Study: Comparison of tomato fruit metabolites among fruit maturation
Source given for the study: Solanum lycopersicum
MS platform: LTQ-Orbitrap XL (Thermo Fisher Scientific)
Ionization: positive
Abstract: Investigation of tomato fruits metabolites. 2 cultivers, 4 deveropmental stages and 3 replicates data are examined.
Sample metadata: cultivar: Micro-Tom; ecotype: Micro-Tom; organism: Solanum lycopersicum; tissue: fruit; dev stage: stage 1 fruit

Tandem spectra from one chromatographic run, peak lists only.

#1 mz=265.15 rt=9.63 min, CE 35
264.79 (100)

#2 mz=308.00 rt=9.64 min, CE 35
307.65 (100); 265.61 (3); 289.88 (1); 279.77 (1); 290.73 (1); 266.75 (1); 272.77 (1); 261.99 (1); 248.90 (1); 287.72 (1); 271.94 (1); 243.96 (1); 262.75 (1); 288.99 (1); 234.97 (1)

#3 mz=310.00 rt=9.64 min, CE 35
309.69 (100); 267.57 (3); 291.88 (1)

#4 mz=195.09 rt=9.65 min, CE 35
194.73 (100); 166.83 (1); 185.87 (1); 165.90 (1); 132.87 (1); 108.93 (1); 100.85 (1)

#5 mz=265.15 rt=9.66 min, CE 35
264.81 (100)

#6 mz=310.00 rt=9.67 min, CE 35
309.71 (100); 267.70 (3); 291.79 (1); 281.74 (1)

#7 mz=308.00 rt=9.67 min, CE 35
307.66 (100); 265.73 (3); 289.76 (1); 279.70 (1); 290.75 (1)

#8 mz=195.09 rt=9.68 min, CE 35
194.80 (100)

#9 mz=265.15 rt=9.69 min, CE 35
264.82 (100)

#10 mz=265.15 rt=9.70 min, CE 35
248.84 (100); 247.81 (85); 224.64 (34); 230.42 (32); 238.10 (17); 219.65 (16); 221.64 (8); 220.75 (8); 151.67 (8); 122.89 (7); 235.90 (5); 144.90 (5); 250.85 (5); 183.75 (5); 205.67 (4); 163.86 (4); 186.89 (3); 212.28 (3); 249.90 (3); 256.88 (3); 156.51 (2); 170.87 (2); 194.98 (2); 202.89 (2); 180.82 (2)

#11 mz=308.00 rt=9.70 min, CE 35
307.68 (100); 265.75 (3); 290.79 (1); 289.73 (1); 266.77 (1); 279.76 (1)

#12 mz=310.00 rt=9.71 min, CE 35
309.71 (100); 267.76 (3); 291.86 (1); 281.84 (1)

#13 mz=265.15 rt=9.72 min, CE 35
264.82 (100)

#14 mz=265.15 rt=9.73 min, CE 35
248.86 (100); 247.84 (60); 230.35 (15); 205.69 (15); 249.88 (13); 177.76 (12); 224.71 (10); 207.51 (7); 250.86 (6); 210.02 (5); 237.70 (5); 257.27 (4); 123.67 (4); 200.81 (3); 158.74 (3); 244.08 (3); 192.62 (3); 156.75 (3); 214.94 (3); 220.10 (3); 194.39 (2); 203.07 (2)

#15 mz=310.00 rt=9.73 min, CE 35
309.68 (100); 267.73 (3); 291.72 (1); 281.70 (1)

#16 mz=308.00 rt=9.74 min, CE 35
307.70 (100); 265.65 (3); 290.71 (1); 289.71 (1); 279.78 (1)

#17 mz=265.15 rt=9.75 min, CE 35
264.82 (100)

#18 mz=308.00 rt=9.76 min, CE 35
307.68 (100); 265.69 (3); 289.79 (1); 279.72 (1)

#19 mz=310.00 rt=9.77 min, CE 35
309.66 (100); 267.67 (3); 281.84 (1); 291.91 (1); 292.85 (1); 268.70 (1); 264.89 (1); 245.86 (1); 290.98 (1); 241.76 (1); 250.92 (1); 243.85 (1); 251.76 (1)

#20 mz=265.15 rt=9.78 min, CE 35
264.84 (100)

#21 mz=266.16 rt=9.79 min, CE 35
265.86 (100)

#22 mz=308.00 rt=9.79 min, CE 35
307.69 (100); 265.66 (3); 289.69 (1); 290.79 (1)

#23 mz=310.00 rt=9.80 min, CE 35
309.68 (100); 267.60 (3); 291.70 (1)

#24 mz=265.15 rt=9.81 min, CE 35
264.83 (100)

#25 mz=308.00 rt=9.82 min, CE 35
307.72 (100); 265.67 (3); 289.70 (1); 279.85 (1); 290.75 (1)

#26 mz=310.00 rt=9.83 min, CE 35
309.69 (100); 267.67 (3); 281.84 (1)

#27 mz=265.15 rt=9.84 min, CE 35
264.83 (100)

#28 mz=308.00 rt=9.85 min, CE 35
307.69 (100); 265.66 (4); 289.81 (1); 290.79 (1)

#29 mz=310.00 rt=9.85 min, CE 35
309.70 (100); 267.67 (3); 291.69 (1)

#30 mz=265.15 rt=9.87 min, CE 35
264.81 (100)
